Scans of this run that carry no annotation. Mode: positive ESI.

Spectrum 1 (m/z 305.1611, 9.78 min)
#m/z (Th),Abund
305.160,21
290.173,21
250.063,27
249.142,28
212.239,100
136.115,25

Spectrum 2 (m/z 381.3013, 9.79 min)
#m/z (Th),Abund
360.040,44
324.319,48
315.208,100
313.068,50
231.122,55
224.094,55
203.091,49
193.089,48
184.073,43
175.954,42
158.966,39
153.097,50
149.141,51
133.012,57

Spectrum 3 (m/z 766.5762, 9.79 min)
#m/z (Th),Abund
766.566,27
709.517,19
697.528,13
640.489,11
638.452,14
626.512,11
585.529,19
582.799,12
507.246,11
362.921,23
226.951,17
184.075,100
164.010,29
158.965,13

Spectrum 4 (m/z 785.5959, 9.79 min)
#m/z (Th),Abund
785.603,6
783.575,7
782.606,8
782.566,7
729.504,10
647.513,12
643.590,10
599.523,7
598.478,9
447.899,6
308.909,7
242.924,8
226.951,32
184.075,100

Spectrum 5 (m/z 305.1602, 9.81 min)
#m/z (Th),Abund
305.157,100
220.104,29
213.246,29
212.235,82
109.024,58
92.063,31

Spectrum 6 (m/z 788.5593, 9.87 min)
#m/z (Th),Abund
785.594,18
731.500,24
729.524,16
729.479,37
723.585,17
722.561,15
606.563,22
603.524,30
378.922,19
339.295,22
294.941,20
226.952,48
185.082,22
184.075,100

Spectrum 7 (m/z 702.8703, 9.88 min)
#m/z (Th),Abund
439.377,8
430.914,7
364.266,15
362.933,19
341.301,9
340.296,10
339.293,80
294.939,10
265.265,7
264.271,18
227.964,7
226.954,100
184.075,15
158.965,15

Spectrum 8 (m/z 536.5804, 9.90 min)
#m/z (Th),Abund
536.581,100
506.851,16
492.549,12
479.261,12
394.880,13
301.317,16
285.292,12
282.318,12
281.209,14
265.965,15
216.054,12
200.955,13
129.985,12
123.040,12

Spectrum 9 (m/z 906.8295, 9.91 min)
#m/z (Th),Abund
887.638,43
838.622,32
837.676,32
796.729,37
791.748,43
566.888,41
498.904,83
432.929,32
430.921,100
363.147,31
362.928,57
226.955,76
135.005,32
72.010,31

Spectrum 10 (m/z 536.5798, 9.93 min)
#m/z (Th),Abund
536.581,100
534.588,10
469.340,18
284.300,11
269.133,12
267.129,13
230.929,10
221.974,12
200.952,15
198.001,12
197.975,16
140.961,14
135.000,13
129.992,10

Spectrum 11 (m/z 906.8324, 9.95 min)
#m/z (Th),Abund
838.864,32
836.622,32
796.628,31
768.712,34
768.587,50
767.576,48
765.212,30
566.881,45
498.912,34
430.917,100
362.928,73
226.954,99
185.079,32
184.070,55

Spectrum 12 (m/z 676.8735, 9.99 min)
#m/z (Th),Abund
633.772,49
606.442,32
336.931,100
293.178,36
291.222,34
270.983,85
268.944,33
265.962,60
226.950,76
201.959,37
200.953,59
184.084,39
180.075,35
135.003,31

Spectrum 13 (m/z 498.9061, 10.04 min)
#m/z (Th),Abund
497.304,23
496.865,9
496.585,9
480.338,9
403.321,8
403.033,10
252.872,9
226.955,72
208.952,10
195.110,9
159.967,23
159.012,10
158.966,100
133.088,10

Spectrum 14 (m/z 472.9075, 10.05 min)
#m/z (Th),Abund
471.334,24
470.326,12
458.324,14
385.176,13
337.277,14
309.245,12
270.980,28
265.965,14
226.954,48
213.002,20
200.954,100
180.920,18
134.019,12
129.985,35

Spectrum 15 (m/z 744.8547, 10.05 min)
#m/z (Th),Abund
744.851,22
742.587,29
605.567,19
472.345,19
404.919,26
401.943,22
337.938,21
336.928,58
325.166,19
265.965,26
226.951,34
200.955,31
185.079,23
184.076,100

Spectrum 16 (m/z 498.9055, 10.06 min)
#m/z (Th),Abund
497.384,10
497.298,14
496.834,11
366.900,10
355.110,9
300.892,9
298.931,9
296.167,14
226.952,62
197.081,13
177.984,8
158.965,100
146.083,10
116.054,11

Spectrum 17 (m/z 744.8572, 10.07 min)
#m/z (Th),Abund
742.538,24
605.557,23
603.539,19
564.798,20
537.521,20
446.922,19
404.977,18
404.916,37
378.940,20
367.342,17
336.937,75
200.953,96
184.075,100
104.108,18

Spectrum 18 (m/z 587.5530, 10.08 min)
#m/z (Th),Abund
587.558,100
585.498,10
585.459,13
585.368,11
539.412,12
420.854,10
390.853,13
386.208,12
385.176,9
326.161,12
230.929,10
226.949,9
200.961,13
158.965,13

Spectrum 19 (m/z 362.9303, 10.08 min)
#m/z (Th),Abund
361.260,12
361.200,19
361.132,12
300.903,15
232.049,14
230.060,22
226.952,27
163.078,18
159.972,27
158.965,100

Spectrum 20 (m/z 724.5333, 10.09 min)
#m/z (Th),Abund
724.526,93
681.489,100
664.492,34
664.476,24
480.813,29
442.244,21
441.246,35
339.247,24
279.269,27
247.243,19
226.954,33
164.012,87
145.997,41
120.966,41

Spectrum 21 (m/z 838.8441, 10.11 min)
#m/z (Th),Abund
776.599,12
764.232,12
655.572,11
616.790,11
566.891,13
498.901,12
430.918,62
362.931,38
294.942,14
242.933,12
227.957,12
226.953,100
208.003,12
184.076,17

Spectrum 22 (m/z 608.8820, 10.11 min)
#m/z (Th),Abund
607.378,17
606.441,13
425.829,13
407.187,12
378.913,13
337.855,15
336.934,23
309.336,12
299.303,14
282.318,12
265.956,13
226.954,29
200.952,100
129.985,23

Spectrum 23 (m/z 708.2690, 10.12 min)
#m/z (Th),Abund
674.907,41
669.247,85
669.046,38
668.234,64
667.244,100
596.305,38
509.934,40
480.800,38
439.152,40
390.860,43
341.299,45
308.916,42
237.968,44
226.953,89

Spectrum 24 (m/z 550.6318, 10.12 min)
#m/z (Th),Abund
550.635,100
548.403,17
490.343,19
439.898,19
413.290,31
372.844,21
348.157,22
313.178,24
226.948,20
165.092,22
162.941,18
141.009,19
135.051,22
133.001,22

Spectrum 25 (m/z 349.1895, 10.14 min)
#m/z (Th),Abund
349.185,100
330.286,27
302.887,33
290.194,38
262.259,33
238.045,31
218.039,10
164.933,31

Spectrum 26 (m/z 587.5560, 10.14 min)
#m/z (Th),Abund
587.550,100
585.483,29
473.280,13
427.235,13
344.845,16
337.928,14
300.885,13
294.936,14
265.113,14
244.976,13
236.989,13
226.957,30
200.963,13
158.967,14

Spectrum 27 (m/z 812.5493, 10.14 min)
#m/z (Th),Abund
812.552,19
750.611,18
605.552,18
588.782,17
574.856,18
541.879,17
401.941,17
265.961,31
243.942,17
226.953,68
208.001,85
192.075,17
184.074,100
108.951,19

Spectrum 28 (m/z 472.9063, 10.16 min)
#m/z (Th),Abund
398.185,20
372.164,25
340.171,19
336.925,36
271.991,23
270.978,39
240.168,20
202.983,20
200.954,100
158.959,19
158.064,18
135.006,53
130.993,25
129.983,23

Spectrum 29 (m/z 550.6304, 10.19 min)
#m/z (Th),Abund
550.632,100
548.580,13
548.384,14
481.311,18
434.202,14
377.226,16
363.211,14
344.217,20
340.891,17
313.181,12
298.921,14
242.915,16
235.989,12
223.088,13

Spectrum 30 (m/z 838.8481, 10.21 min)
#m/z (Th),Abund
777.597,21
748.780,18
698.258,22
636.295,23
498.912,31
488.898,18
430.917,66
405.927,19
362.931,40
265.966,21
226.954,100
208.001,27
200.944,19
158.964,19

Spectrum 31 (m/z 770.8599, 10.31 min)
#m/z (Th),Abund
768.600,17
768.552,17
705.473,21
704.456,47
703.459,59
430.921,38
362.930,78
295.941,16
294.944,31
227.954,13
226.954,100
200.955,13
185.082,17
184.076,48

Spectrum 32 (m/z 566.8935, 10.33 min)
#m/z (Th),Abund
564.273,7
525.229,11
524.221,7
510.550,6
496.829,6
425.858,8
282.275,6
281.012,7
232.932,6
229.244,6
227.959,14
226.954,100
222.918,6
158.966,56

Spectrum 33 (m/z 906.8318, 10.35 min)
#m/z (Th),Abund
753.247,21
727.487,24
569.899,22
566.895,25
499.905,24
498.900,54
474.967,19
430.914,30
362.927,46
294.943,48
247.180,20
226.951,100
158.968,19
135.003,21

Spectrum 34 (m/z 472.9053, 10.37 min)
#m/z (Th),Abund
471.335,88
430.222,43
308.913,51
269.035,41
267.158,44
240.918,39
230.926,41
202.989,42
200.953,67
194.114,55
175.155,60
158.971,41
135.002,100
129.984,70

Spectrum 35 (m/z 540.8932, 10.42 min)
#m/z (Th),Abund
537.551,17
496.816,15
382.307,17
336.919,15
330.260,17
313.128,16
270.991,15
265.979,16
249.252,14
226.949,18
200.953,100
158.969,20
135.004,32
129.991,20

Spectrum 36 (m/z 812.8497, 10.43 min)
#m/z (Th),Abund
676.872,83
540.893,80
526.854,42
472.949,60
472.903,75
430.907,42
383.845,45
342.292,42
237.152,58
200.954,42
193.089,45
184.072,77
151.128,43
150.128,100

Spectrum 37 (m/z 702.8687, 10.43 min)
#m/z (Th),Abund
548.286,7
430.912,9
364.260,14
363.006,6
362.931,24
340.300,10
339.289,43
308.290,7
294.939,15
279.272,15
226.953,100
185.083,8
184.074,32
135.123,9

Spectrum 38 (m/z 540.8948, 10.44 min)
#m/z (Th),Abund
538.350,12
537.574,12
507.797,14
341.167,11
336.931,39
272.066,14
270.998,11
270.975,21
268.944,16
266.966,11
226.957,22
200.954,100
147.012,14
135.003,42

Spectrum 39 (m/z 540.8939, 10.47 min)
#m/z (Th),Abund
524.809,17
371.178,17
366.900,18
329.234,19
302.074,18
286.315,20
265.967,19
226.954,48
200.953,100
158.968,28
135.002,46
132.964,18
129.987,24
111.091,17

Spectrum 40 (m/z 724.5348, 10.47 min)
#m/z (Th),Abund
724.539,66
685.446,28
683.234,27
682.487,25
681.485,44
561.524,30
540.472,34
450.996,26
339.295,36
279.264,32
226.955,49
164.011,100
158.966,29
129.988,25

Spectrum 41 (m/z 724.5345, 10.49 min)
#m/z (Th),Abund
681.484,94
665.465,50
664.466,99
561.524,67
387.253,40
362.928,53
336.928,58
304.000,48
302.102,38
226.951,92
189.141,39
184.074,56
164.011,100
145.998,39

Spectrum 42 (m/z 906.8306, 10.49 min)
#m/z (Th),Abund
781.533,27
769.777,33
769.589,24
747.881,29
735.777,27
596.811,29
566.890,32
430.916,100
362.934,41
294.944,51
270.986,24
226.953,80
200.950,27
172.118,25

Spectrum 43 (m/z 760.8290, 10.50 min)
#m/z (Th),Abund
598.816,31
576.819,27
510.523,26
420.890,38
372.736,27
309.196,29
284.915,28
270.978,26
226.954,43
218.919,30
216.924,42
184.074,100
181.080,30
158.965,26

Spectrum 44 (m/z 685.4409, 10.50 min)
#m/z (Th),Abund
685.446,83
683.314,35
544.797,37
434.899,44
413.371,38
411.891,36
377.044,35
366.942,37
308.120,39
266.031,35
265.964,69
226.948,35
150.130,100
133.088,41

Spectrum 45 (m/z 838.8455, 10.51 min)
#m/z (Th),Abund
667.827,15
570.835,15
502.883,15
498.909,22
430.919,100
427.136,14
403.353,15
363.931,19
362.991,15
362.926,75
294.940,19
226.956,62
158.964,31
95.089,17

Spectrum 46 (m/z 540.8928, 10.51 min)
#m/z (Th),Abund
538.605,20
538.530,18
474.896,16
366.900,17
312.881,27
300.885,17
270.975,15
226.959,20
200.953,100
172.131,20
158.963,18
135.005,24
132.991,15
129.985,17

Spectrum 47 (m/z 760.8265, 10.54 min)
#m/z (Th),Abund
639.532,24
502.787,24
420.892,40
353.926,33
352.905,26
339.294,33
286.914,23
265.962,33
226.955,47
216.929,38
200.953,24
184.076,100
158.965,33
90.977,25

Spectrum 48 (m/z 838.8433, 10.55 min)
#m/z (Th),Abund
703.859,6
641.834,7
634.835,9
498.903,13
431.921,10
430.914,100
381.311,8
362.927,39
294.944,16
292.279,8
226.952,49
158.968,22
152.984,9
146.981,7

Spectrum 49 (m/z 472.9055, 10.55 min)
#m/z (Th),Abund
471.390,54
471.334,60
471.303,71
415.145,53
410.249,68
333.247,57
310.927,81
290.163,100
226.942,86
208.803,51
200.954,76
158.961,76
135.001,71
129.988,79

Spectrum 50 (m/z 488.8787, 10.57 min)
#m/z (Th),Abund
487.367,100
487.320,45
321.915,49
304.011,45
265.135,42
226.956,45
226.154,42
216.992,44
209.073,40
200.954,42
162.938,50
158.961,45
147.996,88
129.993,45

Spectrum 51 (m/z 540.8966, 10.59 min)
#m/z (Th),Abund
539.186,23
537.588,55
497.282,24
409.246,25
339.148,27
336.949,42
290.899,25
270.981,28
257.281,24
235.133,23
200.954,100
162.938,22
158.970,23
129.987,23

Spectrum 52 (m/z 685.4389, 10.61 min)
#m/z (Th),Abund
685.443,100
683.438,19
655.928,23
547.487,21
482.845,18
437.264,19
366.906,19
270.982,24
239.961,18
226.952,55
221.077,21
216.923,20
158.964,18
150.135,25

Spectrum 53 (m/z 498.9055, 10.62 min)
#m/z (Th),Abund
496.834,8
496.565,8
496.279,6
456.401,6
401.241,11
322.862,7
298.921,8
227.968,6
227.070,8
226.954,49
209.088,6
197.075,7
158.966,100
93.074,7

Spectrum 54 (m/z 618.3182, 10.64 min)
#m/z (Th),Abund
578.295,8
577.294,7
524.231,16
523.228,57
522.232,67
521.289,4
521.229,100
335.067,10
334.073,7
333.071,39
317.062,12
315.060,18

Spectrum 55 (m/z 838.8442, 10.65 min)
#m/z (Th),Abund
774.550,20
688.855,18
671.525,22
611.835,19
568.926,18
566.887,30
498.908,33
431.921,24
430.921,100
362.930,93
294.942,28
226.952,88
158.960,25
136.013,17

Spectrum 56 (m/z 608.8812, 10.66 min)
#m/z (Th),Abund
566.441,24
510.564,17
504.784,18
336.928,43
319.143,23
283.268,18
276.056,16
270.974,31
265.967,22
226.956,30
200.954,100
158.962,24
129.989,26
122.100,16

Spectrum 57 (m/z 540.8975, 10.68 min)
#m/z (Th),Abund
539.329,27
538.599,22
514.867,22
492.544,27
471.316,23
320.863,21
265.962,27
226.952,29
201.961,19
200.954,100
181.086,21
158.963,19
134.999,22
130.975,19

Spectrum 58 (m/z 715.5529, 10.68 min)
#m/z (Th),Abund
649.566,16
648.560,35
647.562,100
447.907,16
375.936,19
336.932,14
310.919,26
281.306,15
270.979,21
242.939,17
226.952,18
158.965,19
139.075,14
105.071,17

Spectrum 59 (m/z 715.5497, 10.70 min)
#m/z (Th),Abund
649.598,15
648.563,45
647.561,100
531.955,11
478.338,11
471.105,12
375.951,12
314.919,11
268.905,12
242.932,11
226.954,23
184.079,19
146.986,11
90.979,11

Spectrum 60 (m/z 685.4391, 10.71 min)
#m/z (Th),Abund
685.441,100
683.452,42
643.292,29
434.895,32
408.916,35
372.882,36
311.152,28
298.921,36
226.956,43
207.044,30
192.040,29
188.031,28
158.975,37
150.131,29

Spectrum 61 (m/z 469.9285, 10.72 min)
#m/z (Th),Abund
467.546,23
453.268,20
437.855,22
321.166,30
271.119,33
240.921,25
226.951,23
216.921,25
197.977,39
167.074,29
158.967,22
140.964,29
129.991,100
116.054,26

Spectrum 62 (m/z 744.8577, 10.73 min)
#m/z (Th),Abund
644.828,30
601.492,28
472.899,35
448.969,26
404.924,60
336.932,100
271.984,26
270.978,83
268.948,28
265.963,46
247.217,24
226.954,62
200.956,58
184.073,98

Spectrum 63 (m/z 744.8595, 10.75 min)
#m/z (Th),Abund
683.522,36
472.892,47
421.916,30
406.950,40
404.918,65
336.926,100
270.986,39
265.958,42
226.954,61
200.957,56
185.079,34
184.075,49
180.091,37
135.010,37

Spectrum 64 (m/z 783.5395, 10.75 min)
#m/z (Th),Abund
781.557,55
649.588,36
648.565,33
647.566,100
647.079,38
643.590,43
466.858,42
430.921,30
362.286,32
242.923,64
226.955,42
184.075,46
158.964,41
122.100,34

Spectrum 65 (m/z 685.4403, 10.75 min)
#m/z (Th),Abund
685.444,100
683.552,28
683.382,25
620.525,31
480.831,24
420.899,27
414.197,30
298.924,28
283.258,25
242.930,28
226.955,42
218.924,24
150.130,50
136.057,27

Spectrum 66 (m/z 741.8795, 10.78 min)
#m/z (Th),Abund
739.810,27
598.334,36
475.131,26
404.936,65
401.936,80
362.938,47
337.943,27
336.931,72
333.960,43
268.967,26
265.965,100
243.939,29
226.956,74
129.986,27

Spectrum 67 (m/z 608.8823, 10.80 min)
#m/z (Th),Abund
408.023,17
406.945,23
405.919,15
362.921,14
337.098,15
336.930,100
294.939,28
271.010,14
270.980,25
268.963,17
268.941,14
226.952,15
208.067,17
200.954,76

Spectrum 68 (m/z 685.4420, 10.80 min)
#m/z (Th),Abund
674.811,32
570.926,34
480.905,32
444.909,39
423.200,32
404.917,32
380.864,38
332.920,32
299.916,33
265.962,35
228.967,36
226.949,100
179.077,35
158.965,62

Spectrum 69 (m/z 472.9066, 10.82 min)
#m/z (Th),Abund
471.273,13
471.070,12
432.429,12
414.176,13
399.199,11
341.159,12
301.192,19
270.981,12
265.961,25
239.964,12
228.955,18
200.953,100
135.004,29
129.990,11

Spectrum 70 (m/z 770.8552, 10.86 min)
#m/z (Th),Abund
768.605,13
768.570,17
767.520,10
498.898,12
430.920,40
400.870,10
362.930,50
294.938,18
227.959,10
226.954,100
185.082,16
184.179,10
184.075,20
183.092,15

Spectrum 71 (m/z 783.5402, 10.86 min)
#m/z (Th),Abund
723.539,22
648.568,77
647.561,100
488.876,20
430.924,19
378.952,20
378.911,23
322.240,23
226.953,74
206.023,20
184.074,37
157.088,39
129.995,27
90.976,19

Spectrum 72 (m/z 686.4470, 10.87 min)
#m/z (Th),Abund
684.427,60
619.438,73
529.868,71
496.842,64
409.214,52
375.246,55
329.024,55
326.909,53
308.911,57
304.886,58
226.951,100
200.951,55
190.919,67
134.998,53

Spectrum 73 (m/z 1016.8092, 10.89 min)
#m/z (Th),Abund
908.524,32
824.661,31
820.742,38
647.575,38
608.875,33
605.976,30
540.892,44
494.565,31
469.923,34
337.947,35
336.923,31
265.973,30
226.948,100
158.964,32

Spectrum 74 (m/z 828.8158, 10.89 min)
#m/z (Th),Abund
710.868,27
670.823,30
625.522,29
488.879,29
420.889,93
337.925,35
226.952,100
217.079,29
211.095,27
200.961,30
184.075,44
183.089,60
179.064,31
129.986,33

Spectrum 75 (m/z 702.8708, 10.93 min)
#m/z (Th),Abund
634.399,5
498.885,4
466.503,4
362.929,25
345.148,5
339.294,16
320.261,4
295.955,4
294.944,16
227.955,8
226.953,100
203.006,5
184.073,6
158.967,22

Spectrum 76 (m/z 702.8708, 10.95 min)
#m/z (Th),Abund
543.808,7
530.867,6
430.918,6
363.947,6
362.932,30
340.294,13
339.296,17
295.945,6
294.941,9
265.966,6
226.954,100
184.073,12
158.965,19
123.120,6

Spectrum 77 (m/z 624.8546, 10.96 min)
#m/z (Th),Abund
568.617,34
560.503,68
384.224,31
341.366,34
284.915,29
270.974,33
226.954,100
218.920,33
216.927,71
200.955,35
158.968,35
146.063,35
135.005,40
128.112,29

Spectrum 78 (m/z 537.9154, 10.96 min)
#m/z (Th),Abund
492.544,22
286.311,22
284.291,24
282.276,50
265.961,47
265.273,32
264.269,100
236.241,24
226.949,34
200.952,65
197.977,22
158.965,39
129.989,64
123.038,24

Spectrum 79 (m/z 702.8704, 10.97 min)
#m/z (Th),Abund
562.526,11
498.921,6
431.085,6
430.916,7
364.262,8
363.931,8
362.932,36
339.291,12
331.187,6
227.957,10
226.953,100
184.075,10
158.964,12
150.132,6

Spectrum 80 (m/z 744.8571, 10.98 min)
#m/z (Th),Abund
742.593,24
663.795,21
641.774,26
617.786,21
472.909,71
470.932,20
404.919,30
401.941,21
385.164,21
362.933,100
320.952,22
226.954,61
200.953,25
184.081,24

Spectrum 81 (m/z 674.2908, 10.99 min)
#m/z (Th),Abund
624.836,12
597.818,14
597.662,15
472.891,14
438.876,13
362.940,15
336.930,28
298.910,12
268.943,33
265.966,20
235.142,13
226.955,30
200.954,100
111.114,12

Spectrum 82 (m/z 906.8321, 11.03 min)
#m/z (Th),Abund
837.573,17
710.820,18
691.888,18
566.892,100
520.977,17
500.921,19
498.911,40
494.587,17
431.922,29
430.920,75
362.929,55
294.938,20
240.964,19
226.954,90

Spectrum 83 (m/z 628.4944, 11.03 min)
#m/z (Th),Abund
625.639,28
614.812,28
561.498,38
560.506,80
469.210,28
357.149,28
336.921,29
315.916,26
226.953,100
217.088,34
200.954,31
165.061,32
158.962,41
144.935,35

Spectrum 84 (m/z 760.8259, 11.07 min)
#m/z (Th),Abund
649.653,25
495.576,28
494.563,41
485.897,29
362.936,49
353.922,25
352.898,45
285.080,24
265.968,33
226.953,100
216.925,30
184.078,62
183.092,24
164.010,40

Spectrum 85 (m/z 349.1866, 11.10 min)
#m/z (Th),Abund
349.186,100
347.155,10
346.862,13
346.770,19
332.194,14
331.172,13
242.056,17
231.059,10
228.049,19
221.024,31
199.137,26
178.989,26
150.091,21
145.091,7

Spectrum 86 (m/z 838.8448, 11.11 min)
#m/z (Th),Abund
778.604,12
768.590,18
566.884,13
498.896,32
431.927,15
430.919,92
363.938,17
362.927,67
343.926,11
311.008,12
296.942,12
294.945,33
226.956,100
158.965,18

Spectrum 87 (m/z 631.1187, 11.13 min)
#m/z (Th),Abund
631.112,28
629.561,16
629.426,13
504.413,12
407.761,13
383.837,12
362.932,16
362.877,12
294.936,13
262.150,13
237.112,12
226.952,100
158.964,30
150.137,13

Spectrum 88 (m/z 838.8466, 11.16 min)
#m/z (Th),Abund
566.899,21
498.903,13
444.951,11
431.914,26
430.917,100
430.722,12
362.927,68
294.945,26
227.008,11
226.955,81
197.981,12
191.029,13
184.076,12
158.965,12

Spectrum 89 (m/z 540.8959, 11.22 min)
#m/z (Th),Abund
538.410,41
481.263,21
437.293,23
298.914,25
265.962,34
254.273,22
226.950,33
200.954,100
158.962,47
135.003,64
132.985,24
129.988,53
118.973,27
73.083,22

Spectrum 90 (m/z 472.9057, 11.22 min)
#m/z (Th),Abund
471.335,42
441.766,34
438.055,30
343.214,38
322.873,33
311.162,36
270.981,42
269.133,34
267.979,30
226.954,33
204.181,37
200.953,100
158.967,66
135.004,95

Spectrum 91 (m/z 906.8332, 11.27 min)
#m/z (Th),Abund
566.886,63
498.903,49
430.918,100
362.931,89
272.986,17
267.061,16
244.267,22
244.222,25
242.195,26
241.184,17
240.195,36
239.124,19
226.955,75
162.996,20

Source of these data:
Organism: Homo sapiens
Instrument: maXis
Preparation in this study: Mucus samples analysed by UPLC-MS/MS on a maXis QTOF instrument.
Material: sinus mucus
Study: CF sinusitis samples
